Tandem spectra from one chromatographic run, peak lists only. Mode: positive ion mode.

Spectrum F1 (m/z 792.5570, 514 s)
{"moz": [481.2748,775.5369,337.1012,776.5358,184.0738,601.3099,415.2373,459.2711,482.2880,482.2636,141.1666,217.1024,133.0841,283.1726,635.3763,789.4727,602.3081,124.9971,596.4971,169.0278,214.2570,177.1068],
 "intensity": [100.00,38.53,32.06,14.95,13.79,12.98,11.91,11.87,11.69,10.63,10.41,8.53,7.97,7.89,6.81,6.60,5.74,5.53,5.23,5.10,5.01,4.97]}

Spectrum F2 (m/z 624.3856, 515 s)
{"moz": [262.9930,449.1935,319.0553,180.9909,579.3215,376.1211,401.2889,198.9978,237.0498,337.0663,293.1093,325.2022,375.1192,187.1353,244.9867,412.3646,505.2459,153.0004,133.0839,622.0181,234.9981,219.0051],
 "intensity": [100.00,32.84,25.12,23.43,16.28,13.61,12.87,11.34,10.82,9.81,9.77,9.72,8.98,8.84,8.76,8.67,8.45,8.06,7.84,7.84,7.14,7.01]}

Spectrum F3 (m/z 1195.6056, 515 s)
{"moz": [617.2834,618.2863,601.3073,619.2933,602.3082,615.4249,620.2836,580.3486,617.4508],
 "intensity": [100.00,40.14,30.32,13.31,8.39,6.40,4.63,4.43,4.28]}

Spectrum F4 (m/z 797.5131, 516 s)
{"moz": [481.2759,797.5131,337.1017,482.2779,483.2821,601.3020,338.1020,483.3727],
 "intensity": [100.00,43.04,28.78,18.88,10.55,6.71,5.13,4.71]}

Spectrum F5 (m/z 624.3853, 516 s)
{"moz": [262.9937,180.9905,319.0539,235.0014,412.3686,393.1305,337.1048,449.1864,244.9847,481.2673,323.0822,411.3535,622.3922,621.4156,325.1971,219.0064,621.4539,579.3246,401.2843,197.1542,293.1144,237.0518],
 "intensity": [100.00,18.96,18.69,17.72,12.85,12.11,11.28,10.36,9.39,8.73,8.51,7.98,6.89,6.71,6.54,6.45,6.45,6.10,6.01,5.79,5.75,5.40]}

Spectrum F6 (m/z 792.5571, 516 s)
{"moz": [481.2767,337.1041,775.5281,482.2830,601.3040,776.5318,338.1075,415.2437,229.2166,605.5565,789.4756],
 "intensity": [100.00,31.71,24.91,15.92,6.16,5.86,4.64,4.52,4.30,4.30,4.22]}

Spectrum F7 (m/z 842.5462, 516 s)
{"moz": [842.5493,601.3067,602.3130,481.2703,184.0696,261.1306,151.1111,367.1099,839.6456,775.4867,527.2444,497.1508,159.0214,185.0784,454.2423,482.2690,498.2893,447.3424,227.1259,839.5687,437.1937,204.0966],
 "intensity": [100.00,31.00,8.90,7.32,7.10,7.06,6.60,6.25,6.11,5.75,5.52,4.63,4.54,4.54,4.49,4.49,4.49,4.45,4.36,4.36,4.22,4.09]}

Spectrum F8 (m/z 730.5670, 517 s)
{"moz": [133.0863,730.5739,177.1126,221.1373,89.0577,337.1033,505.3242,365.1300,121.1021,435.2317,429.2593,227.1482,229.1225,459.2838,169.0190,205.0796,381.2227,433.3340,117.0955,415.2369,135.0994,685.3939],
 "intensity": [100.00,52.54,49.02,40.62,40.23,37.30,32.03,31.45,28.91,28.32,27.93,27.54,26.95,26.95,26.17,25.00,23.83,23.05,22.66,22.07,21.09,20.70]}

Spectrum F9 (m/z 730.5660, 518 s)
{"moz": [133.0852,89.0610,184.0742,713.5359,260.2300,277.2086,289.2177,365.1362,369.3487,173.0773,256.3116,149.0601,161.1349,169.0293,95.0860,177.1219,613.3987,715.3335,137.1047,339.0168,103.0386,135.0805],
 "intensity": [100.00,85.63,70.93,49.35,39.21,38.56,36.62,34.99,34.99,34.65,34.65,32.68,32.68,32.37,31.38,31.04,30.08,30.08,29.41,29.41,29.10,29.10]}

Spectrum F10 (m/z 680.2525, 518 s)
{"moz": [365.1348,337.1032,366.1375,338.1076],
 "intensity": [100.00,53.71,23.13,9.78]}

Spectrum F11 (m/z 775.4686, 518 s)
{"moz": [775.4704,365.1386,184.0700,177.1147,337.0962,420.3408,178.1279,773.4840,407.2938,249.2167,435.2255,354.1565,410.3651,346.8283,263.1355,773.4501,345.0828,287.2020,489.2265,570.3576,301.2978,311.1367],
 "intensity": [100.00,16.22,15.08,5.82,5.15,4.97,4.61,4.43,4.07,3.98,3.98,3.59,3.56,3.50,3.41,3.38,3.29,3.23,3.20,3.20,2.98,2.95]}

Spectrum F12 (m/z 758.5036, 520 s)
{"moz": [758.5092,445.2327,754.4927,184.0718,755.4917,117.0900,177.1118,337.1002,295.2400,407.2272,333.2032,187.1316,359.3052,271.2544,133.0841,149.0592,256.1622,135.0770,467.2448,633.2921,277.2411,348.2688],
 "intensity": [100.00,57.08,36.11,26.46,22.57,20.45,13.27,11.77,10.71,10.71,10.44,10.09,9.29,9.03,8.94,8.85,8.85,8.76,8.67,8.40,8.32,7.97]}

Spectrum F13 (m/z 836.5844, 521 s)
{"moz": [819.5640,833.5553,834.5577,820.5645,141.1617,273.2331,177.1108,301.1044,821.5582,459.2686,618.3655,335.2590,521.2751,679.3917,504.3022,833.6708,128.0681,274.2427,460.2763,392.2124,525.3052,229.2172],
 "intensity": [100.00,75.10,55.47,38.13,20.87,17.04,15.93,13.12,12.90,11.43,10.91,10.33,10.17,9.95,9.74,9.07,8.40,8.26,8.26,8.11,8.11,7.97]}

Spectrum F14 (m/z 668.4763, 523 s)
{"moz": [365.1337,665.4310,233.1755,666.4399,175.1312,283.2636,325.1974,117.0924,366.1421,215.1449,665.4875,255.1439,133.0847,291.2240,108.0863,115.0751,507.3624,541.4142,294.2147,666.5107,234.1746,281.1852],
 "intensity": [100.00,72.51,48.58,46.85,41.97,39.06,29.79,18.88,18.74,16.06,15.00,14.16,13.64,12.41,12.19,11.88,11.58,11.43,10.21,10.21,9.67,9.29]}

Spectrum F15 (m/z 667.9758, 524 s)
{"moz": [365.1351,665.4326,175.1328,325.1971,666.4368,117.0917,233.1746,291.2128,337.0999,157.1270,353.0790,665.3663,133.0824,407.3087,367.1458,389.2578,411.3636,313.1944,563.3719,564.3770,366.1360,505.3320],
 "intensity": [100.00,95.70,63.23,57.81,51.61,49.78,42.02,23.75,23.58,22.89,17.91,17.82,17.55,17.20,17.11,16.86,16.77,16.33,15.98,15.20,14.42,13.54]}

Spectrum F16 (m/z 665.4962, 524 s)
{"moz": [175.1299,365.1343,233.1752,117.0918,447.2882,291.2191,325.1995,349.2578,157.1200,337.1073,166.1277,663.4473,663.5114,366.1379,331.2141,186.1218,215.1646,115.0767,430.2910,371.2394,465.3395,367.2645],
 "intensity": [100.00,91.57,85.66,56.24,51.23,49.67,35.42,34.20,32.19,28.85,28.29,22.61,21.17,20.72,19.82,16.26,15.93,15.37,15.26,14.82,14.26,13.81]}

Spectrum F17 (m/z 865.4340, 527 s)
{"moz": [551.3177,552.3187,863.5207,553.3214],
 "intensity": [100.00,27.81,10.97,6.14]}

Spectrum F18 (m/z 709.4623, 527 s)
{"moz": [365.1335,709.4625,366.1370,337.1077,323.0877,402.2831,309.2769,357.2609,367.1431,395.3613,707.4899],
 "intensity": [100.00,54.35,28.22,6.56,5.99,5.77,5.28,4.98,4.33,4.14,4.14]}

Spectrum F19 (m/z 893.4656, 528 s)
{"moz": [551.3176,552.3190,877.6019,878.6143,553.3247,891.5889,547.3102,891.5378,890.5941,577.9315],
 "intensity": [100.00,26.95,12.59,8.55,5.02,4.93,4.74,4.23,4.13,4.01]}

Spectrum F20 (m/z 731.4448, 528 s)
{"moz": [731.4407,554.4427,729.4869,337.0975,499.3411,729.4199,345.2385,325.1903,133.0859,179.1840,415.2466,351.1267,253.1443,365.1340,728.4521,127.1514,273.2372,121.0644,728.3254,420.2775,659.5869,217.1319],
 "intensity": [100.00,13.96,9.86,9.38,8.11,7.71,7.13,6.93,6.88,6.74,6.35,6.05,5.96,5.96,5.81,5.66,5.52,5.27,5.03,4.93,4.93,4.83]}

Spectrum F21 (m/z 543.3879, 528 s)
{"moz": [251.0557,223.0594,543.3852,269.0658,179.0706,177.0537,307.1175,252.0530,337.1015,205.0491,297.1308,541.3998,149.0586,151.0739,283.2615,325.1287,241.0741,207.0686,541.3560,233.0398,333.2390,279.1225],
 "intensity": [100.00,73.49,48.61,34.18,24.62,16.92,13.06,10.97,10.87,10.34,9.46,9.36,8.83,8.83,8.00,7.95,7.80,7.41,6.43,6.29,6.29,6.00]}

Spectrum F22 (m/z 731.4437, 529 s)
{"moz": [731.4446,337.1044,729.5099,729.4013,413.2728,543.4279,133.0840,154.0908,216.9170,399.2335,687.4448,149.0404,225.1644,129.0648,165.0952,729.4597,158.9722,367.0499,185.1314,728.5258,226.9477,372.2254],
 "intensity": [100.00,14.25,5.53,4.66,4.53,4.50,4.42,4.42,4.30,4.22,4.18,4.10,4.06,3.90,3.86,3.78,3.50,3.46,3.42,3.42,3.34,3.34]}

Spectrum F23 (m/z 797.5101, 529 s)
{"moz": [797.5132,133.0884,365.1354,337.1110,223.1283,795.5728,239.1559,323.0813,117.0908,413.3694,295.2314,485.4148,338.1191,470.3361,589.8643,487.2910,144.9851,150.0659,340.8181,276.1230,312.2896,452.2552],
 "intensity": [100.00,15.11,12.84,12.51,9.01,8.17,7.98,7.65,7.39,7.14,7.07,6.94,6.87,6.87,6.81,6.74,6.55,6.55,6.55,6.49,6.49,6.42]}

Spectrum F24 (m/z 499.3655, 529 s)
{"moz": [499.3606,497.3523,227.1415,261.1073,249.1476,119.0843,134.0622,197.0798,285.2764,211.1331,404.3191,203.1719,243.2149,423.2757,385.2439,165.0503,481.3371,319.2272,441.2099,107.0863,287.1937,496.3364],
 "intensity": [100.00,11.87,5.13,4.98,4.12,3.85,3.74,3.59,3.37,3.26,3.18,3.03,2.99,2.84,2.77,2.73,2.73,2.66,2.62,2.58,2.43,2.32]}

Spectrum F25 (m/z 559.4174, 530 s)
{"moz": [559.4167,227.1587,209.1529,207.1336,151.1096,173.1325,165.0930,128.1519,397.2888,337.2899,309.2729,311.1323,299.0607,243.1251,267.2094,287.1984,542.4011,501.2156,152.1140,507.2807,202.0942,181.1189],
 "intensity": [100.00,17.54,14.18,14.04,9.58,9.36,8.70,8.18,7.82,7.75,7.60,7.60,7.53,7.31,7.31,7.31,7.31,6.95,6.80,6.73,6.65,6.51]}

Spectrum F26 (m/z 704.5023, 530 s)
{"moz": [365.1332,701.4782,702.4826,687.4797,366.1393,688.4858,337.1018,184.0752,157.1223,149.0583,117.0891,273.2395],
 "intensity": [100.00,58.84,42.72,39.65,10.17,8.51,8.11,5.70,5.48,4.34,4.20,4.04]}

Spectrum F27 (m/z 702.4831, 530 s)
{"moz": [702.4768,365.1329,687.4738,367.0628,141.1677,371.2140,349.0532,133.0902,423.1282,331.2196,699.4633,175.1277,247.8307,166.1256,700.4343,277.2122,134.0911,379.1139,169.1133,177.1592,283.1672,309.2762],
 "intensity": [100.00,48.44,39.36,22.87,22.64,20.71,20.02,17.86,16.95,16.04,15.81,14.90,14.79,14.44,14.33,13.99,13.53,12.96,12.28,12.28,12.28,12.28]}

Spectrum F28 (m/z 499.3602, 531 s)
{"moz": [499.3642,497.3675,261.1170,233.1553,334.9910,479.3506,117.0683,81.0681,402.1834,125.0011,225.1227,341.2446,123.1156,497.3293,145.0656,364.2357,496.3170,457.3361,245.1577,490.8532,108.0820,245.1182],
 "intensity": [100.00,17.70,9.64,8.12,7.93,7.51,7.02,6.65,6.41,5.92,5.55,5.49,5.43,5.37,5.00,4.82,4.82,4.76,4.46,4.46,4.33,4.21]}

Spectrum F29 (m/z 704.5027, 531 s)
{"moz": [365.1346,687.4739,701.4736,702.4845,688.4869,366.1327,185.1903,229.2110,547.3302,273.2381],
 "intensity": [100.00,36.13,19.63,13.56,13.42,9.17,9.12,5.84,5.13,4.67]}

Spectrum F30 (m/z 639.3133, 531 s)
{"moz": [325.1966,337.1018,326.1996,338.1013,150.9987,637.3196,139.1139,310.2804,164.9174,157.1268,637.3950,309.2735,397.3957,187.1450,443.7582,636.4330,281.2285,89.0611,148.1268,433.3365,149.0572,321.2437],
 "intensity": [100.00,71.04,15.50,13.81,13.53,12.40,10.75,10.41,10.36,9.17,8.60,7.98,6.96,6.57,6.51,6.40,6.23,6.05,6.00,6.00,5.89,5.89]}

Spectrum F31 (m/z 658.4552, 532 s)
{"moz": [658.4504,643.4454,169.0262,655.4683,415.2458,359.1571,503.2943,279.0220,348.2684,482.2893,485.2896,125.0005,113.1199,231.0733,169.1039,118.0913,345.2130,393.1394,319.1877,308.2663,323.0872,640.4404],
 "intensity": [100.00,62.33,20.26,18.16,17.28,15.86,15.63,14.32,13.87,13.66,13.66,13.33,12.88,12.88,12.22,12.12,11.67,11.56,11.34,10.90,10.90,10.90]}

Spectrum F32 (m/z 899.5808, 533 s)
{"moz": [899.5825,897.6072,283.2691,897.5555,210.1126,878.5859,556.3347,557.3473,879.6554,587.5166,293.1243,262.2179,511.3443,897.7944,337.0957,555.3295,896.5779,469.3244,784.4406,867.6679,266.8289,536.8726],
 "intensity": [100.00,20.37,11.88,10.36,9.94,9.81,9.33,8.22,8.01,7.94,7.18,6.98,6.98,6.90,6.84,6.84,6.77,6.63,6.63,6.63,6.56,6.49]}

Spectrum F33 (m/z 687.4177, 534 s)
{"moz": [687.4182,685.4636,684.4412,281.0958,317.2091,673.5444,227.1273,345.2408,391.2577,373.2367,229.1506,241.1910,353.2531,277.0637,684.3387,406.2375,263.1471,177.1170,187.0395,333.1812,105.0320,515.3498],
 "intensity": [100.00,16.61,5.38,3.75,2.70,2.70,2.66,2.62,2.60,2.51,2.45,2.41,2.39,2.37,2.37,2.30,2.24,2.22,2.18,2.18,2.16,2.13]}

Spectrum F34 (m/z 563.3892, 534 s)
{"moz": [309.2778,207.1357,207.0997,310.2761,251.1220,249.1455,267.1547,165.0898,255.2336,165.0582,208.1381,337.2346,561.3935,252.1273,208.1111,266.1443,209.1451,195.0621,237.0763,261.0405,349.2359,350.2791],
 "intensity": [100.00,94.09,34.77,33.96,23.27,17.16,14.66,13.70,9.47,9.11,8.96,8.40,7.84,7.79,7.33,6.62,6.57,6.41,6.37,6.11,5.96,5.91]}

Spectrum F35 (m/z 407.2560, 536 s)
{"moz": [136.9992,164.9953,118.9882,81.0739,158.1110,218.9943,183.0090,250.1757,119.0862,137.1372,343.1597,107.0860,161.0936,247.2088,166.0034,67.0763,295.1620,390.2601,155.0818,109.1112,170.1848,155.0091],
 "intensity": [100.00,79.79,11.50,8.62,8.62,8.49,8.35,8.28,6.57,6.43,6.23,6.02,5.61,5.34,5.27,5.07,5.00,4.65,4.38,4.31,4.17,4.11]}

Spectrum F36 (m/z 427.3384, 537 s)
{"moz": [427.3404,147.1164,149.1304,189.1514,133.1048,159.1131,135.1175,123.0400,129.0682,161.1299,169.1048,239.1461,331.2530,183.1044,108.0871,157.1080,215.1734,167.0871,185.1287,339.3263,424.3853,299.2046],
 "intensity": [100.00,17.50,14.17,12.83,11.91,11.50,10.50,9.42,9.25,9.00,8.83,8.75,8.58,8.17,8.08,8.08,8.08,7.75,7.67,7.33,7.25,7.17]}

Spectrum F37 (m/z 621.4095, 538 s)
{"moz": [621.4050,313.2316,357.2567,211.0929,239.0210,193.0139,619.4587,337.0993,235.0371,211.0236,267.0111,257.0310,267.0833,393.2000,547.2557,323.1603,521.2766,551.3107,167.0329,221.0095,313.0911,81.0708],
 "intensity": [100.00,19.73,19.20,16.06,15.91,15.54,15.33,13.13,13.02,12.40,11.10,10.31,10.21,9.27,9.11,8.11,7.69,7.64,7.43,7.32,7.12,7.01]}

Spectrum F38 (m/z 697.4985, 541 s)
{"moz": [175.1324,117.0904,233.1732,291.2154,505.3325,447.2886,389.2493,694.4615,695.4979,186.1221,367.2609,371.2385,262.2019,483.3509,292.2166,679.4971,465.3367,621.4284,677.3855,234.1754,695.4073,331.2090],
 "intensity": [100.00,81.69,70.12,45.97,45.80,42.82,41.36,27.56,23.50,22.94,22.47,22.11,20.53,20.35,19.34,18.23,17.76,17.76,17.76,16.65,16.47,16.37]}

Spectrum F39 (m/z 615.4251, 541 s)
{"moz": [615.4208,613.4257,285.0158,599.4266,265.0703,211.0873,613.3549,415.2446,162.1355,169.1192,211.1647,267.0901,99.0800,397.1420,213.1055,283.1721,433.3417,470.2508,162.1670,303.1948,457.2838,351.2859],
 "intensity": [100.00,14.92,4.17,3.62,3.21,3.06,2.99,2.72,2.66,2.48,2.43,2.26,2.23,2.23,2.21,2.19,2.19,2.19,2.17,2.14,2.14,2.10]}

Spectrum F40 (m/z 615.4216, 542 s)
{"moz": [615.4223,613.4195,317.1682,397.3737,459.2812,161.1315,231.0688,319.1799,195.1008,613.3527,308.0849,337.1020,319.1260,249.0724,197.1829,208.1782,361.2505,279.2228,201.1473,149.1049,97.0997,185.0079],
 "intensity": [100.00,18.49,10.47,5.64,5.54,4.83,4.63,4.60,4.57,4.50,4.36,4.36,4.16,3.99,3.83,3.76,3.76,3.56,3.46,3.36,3.29,3.29]}

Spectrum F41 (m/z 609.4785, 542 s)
{"moz": [327.2261,309.2800,395.3654,507.2545,328.2254,479.2623,413.3851,310.2805,607.4548,159.1160,251.1226,213.1697,606.5797,275.0509,293.1797,188.1514,147.1225,177.1259,256.2196,554.2620,549.6183,396.3687],
 "intensity": [100.00,26.10,23.44,21.22,20.46,20.31,17.66,14.44,12.60,8.05,7.43,7.24,6.96,6.44,6.44,6.16,6.01,5.87,5.68,5.68,5.59,5.40]}

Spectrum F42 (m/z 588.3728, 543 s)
{"moz": [237.0013,255.0118,209.0070,190.9974,311.0721,238.0065,165.0173,210.0146],
 "intensity": [100.00,79.35,53.71,22.83,11.16,10.28,7.77,5.26]}

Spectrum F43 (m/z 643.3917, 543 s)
{"moz": [643.3885,267.0117,337.1032,313.0172,365.1332,338.1099,249.0043,223.0245,327.2261,285.0147,173.1223,205.0844,301.1725,233.0311,397.1493,523.3597,471.3191,311.2105,341.0865,459.2809,640.4359,247.0172],
 "intensity": [100.00,23.46,19.92,7.53,7.23,6.94,6.41,6.21,5.68,5.39,5.18,4.83,4.54,4.39,4.39,4.19,4.10,4.04,3.98,3.72,3.54,3.52]}

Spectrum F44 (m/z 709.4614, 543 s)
{"moz": [365.1352,707.3950,709.4575,337.1033,366.1436,706.3911,195.1204,706.4542,177.1106,199.1297,295.2247,133.0866,377.3215,357.2617,227.1342],
 "intensity": [100.00,67.48,60.99,20.65,12.88,10.26,7.21,6.60,6.57,6.54,5.90,5.11,5.03,4.92,4.50]}

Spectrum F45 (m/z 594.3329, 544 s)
{"moz": [537.2676,594.3312,481.2023,591.3860,157.1234,463.1925,591.3126,391.2126,592.3984,539.2650,113.0933,365.1321,338.1118,439.2450,175.1496,493.2755,591.4990,213.1638,279.1290,169.0862,85.1044,421.3443],
 "intensity": [100.00,79.77,31.33,18.42,15.51,14.81,14.72,14.18,12.99,12.12,11.97,11.50,11.02,10.24,9.05,9.05,8.98,8.90,8.90,8.74,8.58,8.58]}

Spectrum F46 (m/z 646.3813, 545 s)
{"moz": [643.3874,644.3961,267.0107,365.1328,337.1037,313.0188,643.4587,285.0231,268.0208,341.0855,644.4863,249.0023,221.0072,321.0526,319.1884,323.0789,407.1084,366.1288,283.0421,497.3593,264.9938,205.0841],
 "intensity": [100.00,68.75,47.63,35.30,27.86,25.46,24.12,18.46,17.24,16.39,14.73,12.40,12.12,9.39,8.78,8.34,6.45,6.17,5.56,5.45,5.39,5.34]}

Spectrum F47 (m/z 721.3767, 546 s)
{"moz": [721.3762,337.1042,365.1358,719.4883,377.3109,169.0257,702.3475,521.3143,164.9195,243.2048,288.9654,719.2699,719.3556,395.2745,81.0685,366.0658,688.4480,315.2867,134.0899,651.3639,533.3478,201.1547],
 "intensity": [100.00,42.65,18.71,16.88,11.38,10.46,10.18,9.81,9.72,9.63,9.54,9.54,9.27,9.08,8.99,8.99,8.90,8.62,8.53,8.44,8.35,8.26]}

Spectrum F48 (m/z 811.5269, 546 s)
{"moz": [811.5303,365.1344,337.1075,499.3730,366.1355,133.0873,809.5269,323.0887,465.3353,439.3199,295.2251,284.2648,497.3540,808.5723,187.0982,165.1316,790.5450,471.3057,387.1419,113.1307,231.1748,809.5854],
 "intensity": [100.00,35.57,34.91,21.34,20.74,20.07,16.61,16.10,15.43,14.25,13.83,13.32,12.99,12.73,12.56,11.63,10.88,10.79,10.71,10.37,10.28,9.86]}

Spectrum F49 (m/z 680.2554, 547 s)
{"moz": [365.1347,337.1026,366.1367,338.1050,367.1430],
 "intensity": [100.00,54.10,14.56,12.72,5.22]}

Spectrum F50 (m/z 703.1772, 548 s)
{"moz": [365.1321,425.1447,701.4362,687.4780,351.0638,699.4684,337.1054,700.4747,423.1268,233.1784,377.3298,369.0835,291.2161,367.0591,563.3817,407.1329,321.0518,239.1492,658.4334,115.0738,157.1199,99.0805],
 "intensity": [100.00,44.26,37.70,35.60,31.05,28.05,23.29,21.61,19.51,18.32,18.12,16.92,14.40,14.20,14.12,13.78,13.35,13.07,12.24,11.26,11.05,10.49]}

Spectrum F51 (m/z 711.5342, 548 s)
{"moz": [711.5443,709.4557,366.1379,708.3996,365.1318,337.1027,367.1409,572.3994,125.1007,401.2951,323.0861,338.1066,549.3616,151.1158,407.2126,707.4152,325.1867,279.0562,383.0651,489.3546,534.3726,371.2624],
 "intensity": [100.00,87.40,32.54,30.71,27.05,22.95,17.74,17.00,12.54,11.15,9.61,9.39,8.94,8.80,8.65,8.58,8.14,7.99,7.77,7.62,7.62,7.40]}

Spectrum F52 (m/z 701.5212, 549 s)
{"moz": [337.1017,699.4670,369.0772,175.1294,117.0897,425.1377,698.4777,698.9775,423.1237,338.1079,540.4669,426.1476,687.4676,679.4539,542.4400,483.3534,163.0784,699.9644,351.2434,687.5090,320.2360,631.4570],
 "intensity": [100.00,47.63,47.17,45.87,41.72,34.79,29.22,27.29,25.71,25.44,24.69,24.61,23.86,19.06,17.30,17.21,15.45,14.61,14.15,13.32,13.13,12.85]}

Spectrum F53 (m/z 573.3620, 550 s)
{"moz": [257.0290,183.0274,239.0147,211.0193,337.1042,258.0305,171.0309,167.0336,165.0189,193.0189,571.3881,393.2130,365.1324],
 "intensity": [100.00,20.57,20.45,19.57,13.95,7.68,7.15,7.12,6.82,5.41,4.90,4.61,4.11]}

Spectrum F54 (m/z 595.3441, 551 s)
{"moz": [595.3431,539.2836,593.3301,257.0294,466.2109,540.2759,537.2615,483.2126,593.5018,465.1922,521.2804,139.1096,259.0301,121.1018,493.2729,409.1444,539.3507,319.2244,97.0641,137.0978,522.2316,341.2136],
 "intensity": [100.00,11.09,5.52,3.85,3.52,2.94,2.75,2.74,2.41,2.30,2.29,2.20,1.95,1.70,1.49,1.46,1.32,1.29,1.23,1.22,1.18,1.16]}

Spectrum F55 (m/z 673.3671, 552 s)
{"moz": [673.3679,407.2025,408.2055,617.2897,149.0561,251.1183,543.2243,431.1083,333.1231,163.0770,671.5142,305.0691,671.4729,279.9901,670.5229,337.1021,266.2184,487.1622,125.1042,671.4391,279.1202,395.0945],
 "intensity": [100.00,55.03,11.94,10.02,9.52,9.27,9.06,6.56,6.45,5.92,5.81,5.38,5.24,5.03,5.03,4.60,4.56,4.56,4.42,4.35,4.17,4.17]}

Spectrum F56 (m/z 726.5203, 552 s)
{"moz": [233.1718,117.0917,175.1334,365.1328,723.4788,724.4788,215.1599,389.2519,157.1210,447.2902,309.2198,505.3353,244.1664,724.5203,723.3893,561.3519,204.1520,365.3365,448.3028,616.4658,366.1321,273.1807],
 "intensity": [100.00,71.54,68.32,61.52,40.57,37.51,35.51,34.77,34.62,28.90,26.49,26.42,25.66,25.50,18.38,16.81,16.39,16.39,16.31,15.39,15.32,15.24]}

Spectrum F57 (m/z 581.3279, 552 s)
{"moz": [581.3268,481.2761,479.2593,579.4054,525.2575,407.1992,465.3106,480.2804,338.1019,205.0138,255.0827,125.0930,165.0963,251.1223,183.2237,405.2025,508.2668,115.0788,267.0136,452.1729,337.2687,235.0762],
 "intensity": [100.00,15.99,15.69,11.97,10.71,10.56,9.30,9.14,8.48,8.18,7.95,7.88,7.66,7.06,6.99,6.92,6.92,6.54,6.54,6.47,6.32,6.24]}

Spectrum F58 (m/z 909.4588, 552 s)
{"moz": [595.3428,593.3323,596.3591,597.3528,594.3236,563.3735,652.3351,906.5821,673.3708,445.3430,598.3560,137.1313,581.3331],
 "intensity": [100.00,24.61,14.00,9.52,7.93,5.29,4.92,4.74,4.41,4.34,4.34,4.15,4.00]}

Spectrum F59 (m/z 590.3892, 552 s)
{"moz": [257.0276,209.0065,237.0012,255.0108,258.0318,183.0313,239.0195,537.2617,190.9970,165.0170,238.0080,259.0329,313.0896,199.1329,227.0155,311.0745,312.0765,211.0258,258.0068,99.0078,275.0352,463.1833],
 "intensity": [100.00,49.98,28.98,26.27,13.99,11.96,11.61,10.33,9.75,9.21,7.15,7.08,6.47,5.99,5.96,5.96,5.96,5.89,4.98,4.88,4.61,4.57]}

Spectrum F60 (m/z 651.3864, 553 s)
{"moz": [337.1038,278.9886,338.1103,335.0493,207.0050,409.1192,353.0600,297.0004,250.9937,232.9857,279.9911,204.9872],
 "intensity": [100.00,55.66,18.59,16.74,15.67,11.05,10.30,10.11,8.01,7.36,5.69,4.29]}

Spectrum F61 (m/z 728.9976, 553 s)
{"moz": [728.9966,726.4749,447.2924,621.4124,175.1330,365.1407,186.1224,505.3304,389.2491,273.1859,563.3789,233.1743,726.5537,117.0901,727.4759,503.3102,366.1373,448.3091,680.4496,177.1378,661.4413,303.2161],
 "intensity": [100.00,89.35,48.21,46.97,46.24,43.73,39.08,36.57,31.89,27.86,27.06,24.10,21.06,20.35,20.35,18.82,18.10,16.58,16.31,15.24,14.34,13.36]}

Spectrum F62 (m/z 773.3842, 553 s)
{"moz": [773.3821,184.0732,771.5334,770.5400,269.1349,487.1713,770.4968,488.1806,463.2750,337.1118,771.4688,431.1129,610.5067,143.1112,718.3270,717.3258,769.9647,278.2430,83.0843,303.0599,309.2345,175.1331],
 "intensity": [100.00,29.27,19.93,14.43,13.51,12.34,12.09,10.93,10.84,10.59,10.09,10.01,9.92,9.84,9.76,9.51,9.26,9.17,8.67,8.67,8.51,8.34]}

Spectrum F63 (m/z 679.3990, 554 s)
{"moz": [365.1364,337.1048,679.4022,366.1358,338.1102,677.4579,677.3685,498.4502,133.0865],
 "intensity": [100.00,63.87,49.41,26.03,7.69,5.84,5.53,4.05,4.01]}

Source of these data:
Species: Homo sapiens
Instrument: maXis
Study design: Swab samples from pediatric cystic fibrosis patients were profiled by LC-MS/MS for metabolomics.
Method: maXis LC-MS/MS
Clinical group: pediatric cystic fibrosis
Dataset: Pediatric CF samples
Accession: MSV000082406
